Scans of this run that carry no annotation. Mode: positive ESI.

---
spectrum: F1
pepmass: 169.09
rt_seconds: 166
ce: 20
mz: [67.06, 79.06, 81.07, 88.04, 95.09, 97.07, 105.07, 113.06, 123.09, 124.09, 125.06, 125.11, 151.08, 169.09]
height: [34.9, 37.6, 41.5, 14.6, 87.5, 39.8, 23.8, 9.6, 100.0, 13.3, 40.1, 10.6, 10.5, 18.2]

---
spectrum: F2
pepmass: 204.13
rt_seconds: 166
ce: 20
mz: [67.06, 79.06, 81.07, 95.09, 96.09, 97.07, 105.07, 123.09, 124.09, 125.06, 141.10, 151.08, 169.09, 187.10]
height: [4.4, 12.7, 17.9, 53.2, 3.8, 4.3, 10.8, 100.0, 9.3, 4.6, 9.4, 40.5, 35.4, 20.3]

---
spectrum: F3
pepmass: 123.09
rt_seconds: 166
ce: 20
mz: [65.04, 67.06, 77.04, 79.06, 80.06, 81.07, 93.07, 95.05, 95.09, 105.05, 105.07, 123.09]
height: [7.4, 85.2, 13.5, 86.2, 7.3, 25.7, 11.7, 16.4, 87.3, 22.0, 12.1, 100.0]

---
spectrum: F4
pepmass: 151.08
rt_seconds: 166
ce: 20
mz: [65.04, 67.06, 79.06, 81.07, 91.06, 93.07, 95.05, 95.09, 103.06, 105.05, 105.07, 123.09, 124.09, 151.08]
height: [2.9, 23.7, 10.5, 10.5, 4.1, 6.1, 4.8, 30.5, 3.9, 3.1, 19.2, 100.0, 11.1, 3.9]

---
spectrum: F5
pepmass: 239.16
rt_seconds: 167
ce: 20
mz: [72.08, 87.05, 89.06, 133.09, 181.09, 191.12, 202.12, 224.17, 237.13]
height: [13.0, 11.1, 100.0, 29.5, 31.0, 16.5, 10.5, 27.0, 11.6]

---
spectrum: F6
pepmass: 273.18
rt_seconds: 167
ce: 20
mz: [69.07, 81.07, 95.09, 97.11, 105.07, 123.09, 125.10, 141.10, 151.08, 169.09, 187.10, 255.17, 257.18, 273.18]
height: [12.1, 20.7, 44.7, 12.4, 13.8, 100.0, 11.0, 15.7, 29.0, 23.1, 20.7, 19.4, 12.2, 10.5]

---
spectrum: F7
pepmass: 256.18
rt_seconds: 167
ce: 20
mz: [69.07, 81.07, 89.06, 90.07, 95.09, 123.09, 125.10, 133.09, 134.09, 151.10, 177.12, 195.13, 239.16, 240.16]
height: [6.6, 4.9, 100.0, 5.1, 2.9, 6.7, 2.8, 63.7, 6.1, 6.0, 8.5, 3.6, 51.5, 6.8]

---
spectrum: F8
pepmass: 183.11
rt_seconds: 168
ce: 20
mz: [67.06, 79.06, 81.07, 95.09, 105.07, 123.09, 151.08]
height: [22.3, 29.0, 20.5, 73.3, 22.3, 100.0, 32.3]

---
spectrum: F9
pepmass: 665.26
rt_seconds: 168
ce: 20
mz: [89.06, 103.08, 133.09, 147.11, 177.12, 315.11, 315.14, 333.12, 443.15, 461.16, 529.22, 587.22, 647.25, 665.25]
height: [52.6, 22.8, 32.9, 13.8, 12.6, 16.4, 54.7, 23.4, 25.5, 24.5, 22.1, 15.7, 23.0, 100.0]

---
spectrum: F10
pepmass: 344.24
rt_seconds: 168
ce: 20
mz: [87.05, 89.06, 103.04, 117.06, 123.09, 133.09, 177.12, 325.19, 327.21, 328.21]
height: [9.8, 100.0, 39.0, 11.7, 7.3, 59.3, 12.0, 12.4, 82.2, 16.4]

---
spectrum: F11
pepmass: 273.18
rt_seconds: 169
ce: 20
mz: [69.07, 79.06, 81.07, 95.09, 105.07, 123.09, 124.09, 141.10, 151.08, 169.09, 187.10, 188.11, 255.17, 273.18]
height: [13.7, 7.0, 15.1, 33.2, 12.3, 100.0, 9.3, 24.8, 46.3, 43.5, 35.4, 5.0, 22.6, 10.7]

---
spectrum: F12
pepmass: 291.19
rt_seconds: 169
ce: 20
mz: [69.07, 79.06, 81.07, 95.09, 105.07, 123.09, 124.09, 141.10, 151.08, 169.09, 170.10, 187.10, 255.17, 273.18]
height: [3.9, 8.3, 17.2, 34.3, 10.3, 100.0, 7.8, 16.8, 31.5, 40.0, 3.3, 28.2, 16.5, 4.1]

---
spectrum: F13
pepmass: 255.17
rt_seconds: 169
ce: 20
mz: [69.07, 81.07, 89.06, 95.09, 105.07, 123.09, 133.09, 134.09, 151.10, 177.12, 195.13, 239.16, 240.16, 255.17]
height: [5.9, 5.8, 100.0, 9.3, 4.5, 11.6, 53.9, 4.3, 4.9, 9.2, 4.1, 47.2, 4.1, 10.5]

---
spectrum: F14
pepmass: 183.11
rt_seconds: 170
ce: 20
mz: [67.06, 79.06, 81.07, 89.06, 95.09, 105.08, 123.08, 151.08]
height: [30.5, 34.6, 31.2, 20.6, 77.1, 17.7, 100.0, 32.5]

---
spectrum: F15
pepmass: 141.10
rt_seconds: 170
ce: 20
mz: [67.06, 79.06, 81.07, 95.09, 97.07, 105.07, 123.09]
height: [21.8, 37.4, 91.4, 100.0, 51.8, 16.2, 23.5]

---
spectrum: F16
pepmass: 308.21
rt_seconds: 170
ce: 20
mz: [79.06, 81.07, 95.09, 105.07, 121.07, 123.09, 124.09, 141.10, 151.08, 169.09, 185.09, 187.10, 255.17, 273.18]
height: [6.6, 12.7, 22.2, 7.3, 6.5, 100.0, 8.9, 18.3, 28.0, 32.8, 6.0, 34.7, 39.3, 29.6]

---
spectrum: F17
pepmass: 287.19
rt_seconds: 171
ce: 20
mz: [79.06, 81.07, 85.03, 95.09, 119.09, 121.07, 123.09, 141.10, 149.07, 151.08, 167.07, 169.09, 187.10, 255.16]
height: [13.6, 19.7, 15.7, 41.7, 12.6, 27.8, 100.0, 16.9, 13.8, 25.0, 25.0, 26.1, 27.6, 16.4]

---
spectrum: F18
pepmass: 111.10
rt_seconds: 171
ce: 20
mz: [70.07]
height: [100.0]

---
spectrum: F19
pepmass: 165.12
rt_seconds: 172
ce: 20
mz: [79.06, 95.09, 97.07, 123.09]
height: [80.1, 100.0, 67.3, 63.3]

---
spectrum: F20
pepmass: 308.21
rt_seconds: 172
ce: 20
mz: [79.06, 81.07, 95.09, 121.07, 123.09, 124.09, 141.10, 151.08, 167.08, 169.09, 185.09, 187.10, 255.17, 273.18]
height: [7.3, 13.6, 24.2, 8.1, 100.0, 10.0, 17.4, 28.9, 6.5, 38.4, 7.8, 36.1, 34.6, 27.3]

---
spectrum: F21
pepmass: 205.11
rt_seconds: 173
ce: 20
mz: [67.06, 79.06, 81.07, 95.09, 96.09, 97.07, 105.07, 123.09, 124.09, 141.10, 151.08, 169.09, 170.09, 187.10]
height: [4.9, 13.4, 16.8, 52.8, 4.2, 5.5, 11.6, 100.0, 9.7, 9.4, 37.5, 32.8, 4.4, 17.0]

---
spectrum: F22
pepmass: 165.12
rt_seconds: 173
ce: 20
mz: [79.06, 81.07]
height: [83.3, 100.0]

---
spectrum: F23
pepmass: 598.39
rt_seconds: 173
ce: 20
mz: [180.11, 181.11, 187.10, 255.16, 273.18, 274.18, 291.19, 292.19, 303.18, 304.18, 305.19, 308.21, 595.36, 596.36]
height: [34.1, 8.1, 20.9, 13.4, 66.1, 9.9, 100.0, 15.6, 17.9, 9.9, 13.2, 21.7, 9.5, 12.8]

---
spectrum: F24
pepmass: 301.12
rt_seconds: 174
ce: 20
mz: [89.06, 90.07, 114.07, 133.09, 177.12, 255.12, 256.10, 283.11, 283.18, 299.15, 301.12]
height: [100.0, 16.5, 20.6, 53.6, 23.2, 26.1, 14.2, 16.8, 77.6, 15.3, 14.2]

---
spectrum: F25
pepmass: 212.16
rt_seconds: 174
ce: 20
mz: [89.06, 90.07, 107.08, 133.09, 134.09, 151.10, 177.12, 195.13]
height: [100.0, 5.0, 10.1, 42.3, 3.2, 6.9, 4.7, 41.8]

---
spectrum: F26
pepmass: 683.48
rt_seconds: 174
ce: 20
mz: [85.07, 87.05, 89.06, 101.10, 103.08, 133.09, 147.11, 177.12, 187.10, 191.13, 255.17, 273.18, 291.19, 664.47]
height: [17.1, 17.2, 100.0, 14.7, 55.3, 62.0, 27.1, 16.5, 19.2, 21.9, 21.5, 54.4, 58.1, 25.3]

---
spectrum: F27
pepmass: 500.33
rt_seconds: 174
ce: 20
mz: [81.07, 95.09, 107.09, 109.11, 119.09, 121.11, 135.12, 141.02, 149.14, 163.15, 215.19, 271.25, 272.25, 443.15]
height: [42.8, 37.3, 30.2, 61.7, 27.9, 54.4, 31.9, 31.5, 41.7, 38.4, 27.2, 100.0, 27.9, 43.3]

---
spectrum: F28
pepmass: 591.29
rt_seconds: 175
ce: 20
mz: [89.06, 180.11, 187.10, 299.15, 301.12, 301.16, 302.13, 303.18, 304.18, 305.19, 468.26, 470.27, 591.33]
height: [5.5, 42.8, 5.8, 12.0, 73.7, 11.0, 12.8, 100.0, 12.1, 11.9, 9.8, 8.8, 13.1]

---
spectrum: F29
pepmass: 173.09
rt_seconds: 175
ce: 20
mz: [88.04]
height: [100.0]

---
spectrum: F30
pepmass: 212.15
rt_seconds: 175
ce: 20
mz: [89.06, 90.07, 107.07, 133.09, 134.09, 151.10, 177.12, 195.13, 196.13]
height: [100.0, 3.9, 10.5, 40.8, 2.5, 4.9, 4.3, 45.5, 5.5]

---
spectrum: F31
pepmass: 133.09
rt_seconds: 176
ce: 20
mz: [86.10]
height: [100.0]

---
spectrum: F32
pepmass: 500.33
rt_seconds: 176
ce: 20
mz: [81.07, 95.09, 107.09, 109.11, 119.09, 121.11, 123.12, 135.12, 141.02, 149.14, 161.14, 163.15, 271.25, 272.25]
height: [36.1, 40.3, 30.3, 53.3, 27.0, 40.9, 25.6, 32.9, 23.8, 44.0, 30.9, 30.7, 100.0, 23.6]

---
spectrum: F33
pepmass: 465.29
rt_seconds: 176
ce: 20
mz: [95.09, 109.11, 121.11, 135.12, 149.14, 161.14, 163.15, 215.19, 257.18, 271.25, 272.25, 289.26, 411.24, 429.25]
height: [33.7, 42.8, 62.1, 31.0, 49.5, 30.2, 29.1, 28.9, 32.7, 100.0, 28.9, 27.5, 25.2, 58.3]

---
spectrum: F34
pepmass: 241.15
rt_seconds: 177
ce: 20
mz: [89.06, 133.09, 226.19]
height: [100.0, 35.4, 22.6]

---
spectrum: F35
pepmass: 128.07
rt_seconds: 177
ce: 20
mz: [84.09]
height: [100.0]

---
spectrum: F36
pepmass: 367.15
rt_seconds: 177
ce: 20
mz: [350.12, 367.15]
height: [56.8, 100.0]

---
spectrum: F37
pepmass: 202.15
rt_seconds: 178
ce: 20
mz: [67.06, 79.06, 81.07, 95.09, 97.07, 105.07, 123.09, 124.09, 125.07, 141.10, 151.08, 169.09, 184.14, 187.10]
height: [5.2, 14.1, 17.5, 53.3, 5.1, 12.6, 100.0, 6.9, 4.1, 10.5, 39.0, 40.1, 3.2, 22.4]

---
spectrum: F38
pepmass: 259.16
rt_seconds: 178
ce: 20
mz: [69.07, 81.07, 89.06, 90.07, 93.07, 109.07, 111.05, 119.09, 127.08, 137.07, 137.10, 155.08, 173.09, 241.15]
height: [30.0, 22.6, 12.7, 8.3, 10.7, 47.0, 26.4, 9.2, 27.0, 100.0, 15.2, 86.1, 63.9, 12.5]

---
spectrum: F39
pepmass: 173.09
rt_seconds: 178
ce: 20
mz: [81.07, 109.07, 137.06]
height: [78.5, 100.0, 91.9]

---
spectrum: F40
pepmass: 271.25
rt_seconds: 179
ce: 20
mz: [69.07, 79.06, 81.07, 93.07, 95.09, 105.07, 123.09, 124.09, 141.10, 151.08, 169.09, 187.10, 255.17, 271.25]
height: [12.2, 10.7, 14.8, 3.3, 40.6, 12.7, 100.0, 6.0, 13.5, 35.8, 30.0, 25.4, 16.3, 5.7]

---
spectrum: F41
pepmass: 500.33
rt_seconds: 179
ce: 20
mz: [81.07, 95.09, 107.09, 109.11, 119.09, 121.11, 135.12, 141.02, 149.14, 161.14, 163.15, 215.19, 271.25, 272.25]
height: [32.8, 43.9, 31.2, 52.5, 29.2, 40.4, 25.9, 21.3, 45.8, 25.3, 33.5, 23.1, 100.0, 21.2]

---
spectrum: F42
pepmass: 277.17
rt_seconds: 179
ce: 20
mz: [69.07, 81.07, 109.07, 111.05, 119.09, 127.08, 137.06, 137.10, 138.07, 155.08, 156.08, 173.09, 174.09, 241.15]
height: [7.3, 20.6, 46.2, 30.1, 8.8, 33.3, 98.7, 11.2, 8.1, 100.0, 6.3, 69.1, 5.5, 13.3]

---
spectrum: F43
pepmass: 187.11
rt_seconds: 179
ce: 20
mz: [67.06, 79.06, 81.07, 95.09, 105.07, 109.07, 111.05, 123.09, 124.09, 137.06, 141.10, 151.08, 155.08, 169.09]
height: [15.6, 16.7, 25.5, 65.0, 18.8, 7.1, 5.8, 100.0, 7.1, 6.6, 5.0, 24.5, 5.5, 7.6]

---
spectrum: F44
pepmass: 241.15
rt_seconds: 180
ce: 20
mz: [89.06, 119.09]
height: [100.0, 47.1]

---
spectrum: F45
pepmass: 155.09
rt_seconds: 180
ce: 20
mz: [67.03, 67.06, 70.07, 81.07, 82.07, 83.05, 84.08, 100.08, 102.10, 109.08, 110.08, 111.05, 111.10, 128.08]
height: [11.6, 7.7, 15.5, 9.5, 26.4, 9.9, 31.1, 26.8, 8.4, 100.0, 9.0, 17.5, 15.8, 52.6]

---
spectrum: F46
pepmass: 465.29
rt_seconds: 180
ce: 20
mz: [95.09, 107.09, 109.11, 121.11, 123.12, 135.12, 141.02, 149.14, 161.14, 163.15, 271.25, 272.25, 291.28, 465.29]
height: [25.8, 25.0, 32.9, 41.1, 22.0, 22.0, 23.3, 43.0, 21.6, 25.9, 100.0, 26.8, 21.6, 22.3]

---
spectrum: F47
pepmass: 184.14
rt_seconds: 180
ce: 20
mz: [67.06, 79.06, 81.07, 89.06, 95.09, 105.07, 123.09, 151.08]
height: [13.0, 25.1, 21.1, 18.4, 66.8, 13.9, 100.0, 30.6]

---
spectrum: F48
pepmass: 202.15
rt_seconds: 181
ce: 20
mz: [67.06, 79.06, 81.07, 95.09, 97.07, 105.07, 123.09, 124.09, 125.06, 141.10, 151.08, 169.09, 184.14, 187.10]
height: [4.7, 12.2, 19.5, 49.1, 6.0, 13.0, 100.0, 5.5, 4.3, 10.1, 38.5, 39.3, 9.4, 23.3]

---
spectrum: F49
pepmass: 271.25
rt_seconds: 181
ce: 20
mz: [69.07, 79.06, 81.07, 95.09, 105.07, 109.11, 123.09, 124.09, 141.10, 151.08, 169.09, 187.10, 255.17, 271.25]
height: [15.5, 11.9, 24.9, 41.6, 15.1, 8.1, 100.0, 8.7, 14.2, 36.9, 38.4, 31.7, 18.3, 13.4]

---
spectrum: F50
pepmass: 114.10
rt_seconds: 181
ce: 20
mz: [69.07, 70.07, 79.06, 96.08, 114.10]
height: [9.7, 7.6, 9.3, 9.1, 100.0]

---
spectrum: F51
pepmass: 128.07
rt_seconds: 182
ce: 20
mz: [70.07, 84.08, 100.08]
height: [84.6, 98.1, 100.0]

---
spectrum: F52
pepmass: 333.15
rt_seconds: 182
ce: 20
mz: [101.03, 186.10, 187.10, 188.08, 213.11, 241.10, 255.12, 283.12, 301.12, 313.13, 314.13, 315.14, 331.14, 333.15]
height: [26.2, 100.0, 18.2, 18.1, 20.6, 27.4, 40.2, 29.2, 58.6, 53.9, 17.4, 17.5, 23.8, 73.3]

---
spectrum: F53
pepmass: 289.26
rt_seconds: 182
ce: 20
mz: [69.07, 79.06, 81.07, 95.09, 105.07, 121.07, 123.09, 124.09, 141.10, 151.08, 169.09, 187.10, 255.17, 273.17]
height: [4.4, 8.8, 14.7, 30.9, 11.6, 4.2, 100.0, 7.6, 13.2, 36.6, 42.2, 33.1, 15.6, 3.5]

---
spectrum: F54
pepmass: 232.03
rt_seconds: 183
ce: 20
mz: [110.06, 152.08]
height: [54.6, 100.0]

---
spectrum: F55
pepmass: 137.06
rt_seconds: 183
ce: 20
mz: [81.07, 109.07]
height: [92.4, 100.0]

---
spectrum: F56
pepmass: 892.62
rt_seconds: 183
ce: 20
mz: [89.06, 163.15, 271.25, 272.25, 289.26, 464.29, 465.29, 466.30, 467.31, 482.30, 500.33, 501.33, 502.34, 892.61]
height: [12.6, 8.6, 60.4, 13.9, 10.7, 8.6, 19.8, 7.5, 15.1, 9.5, 100.0, 27.0, 19.7, 8.8]

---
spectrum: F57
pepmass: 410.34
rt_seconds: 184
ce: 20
mz: [339.27, 355.27, 357.29, 358.29, 375.30, 410.34]
height: [7.9, 5.6, 100.0, 18.7, 10.2, 6.5]

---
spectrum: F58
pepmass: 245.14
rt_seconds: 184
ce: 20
mz: [71.05, 79.06, 81.07, 95.05, 95.09, 113.06, 123.09, 141.06, 141.10, 151.08, 159.07, 177.10, 195.11, 213.12]
height: [26.5, 31.4, 29.2, 30.5, 42.7, 69.8, 100.0, 50.0, 18.8, 32.5, 35.8, 43.9, 20.3, 24.2]

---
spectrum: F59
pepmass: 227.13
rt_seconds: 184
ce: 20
mz: [81.07, 95.09, 105.07, 114.10, 123.08]
height: [77.4, 100.0, 49.5, 73.0, 70.5]

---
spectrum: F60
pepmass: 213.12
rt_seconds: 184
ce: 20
mz: [89.06, 90.07, 107.07, 133.09, 134.09, 151.10, 177.12, 195.13, 196.13, 198.15]
height: [100.0, 5.0, 8.2, 30.9, 3.6, 4.8, 5.0, 36.2, 4.1, 3.8]

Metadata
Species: Homo sapiens
Instrument: Bruker Impact II QqTOF
Preparation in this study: Serum extracted with methanol and methyl tert-butyl ether, polar phase reconstituted in acetonitrile/water; HILIC (SeQuant ZIC-pHILIC) LC-MS/MS on Bruker Impact II QqTOF, data-dependent acquisition, positive mode.
Sample: method: HILIC; SeQuant ZIC-pHILIC Column; Bruker Impact II QqTOF; clinical group: compensated NAFLD-related cirrhosis; material: serum; chromatography: HILIC; SeQuant ZIC-pHILIC Column
Study: Cirrhosis-related metabolomics study
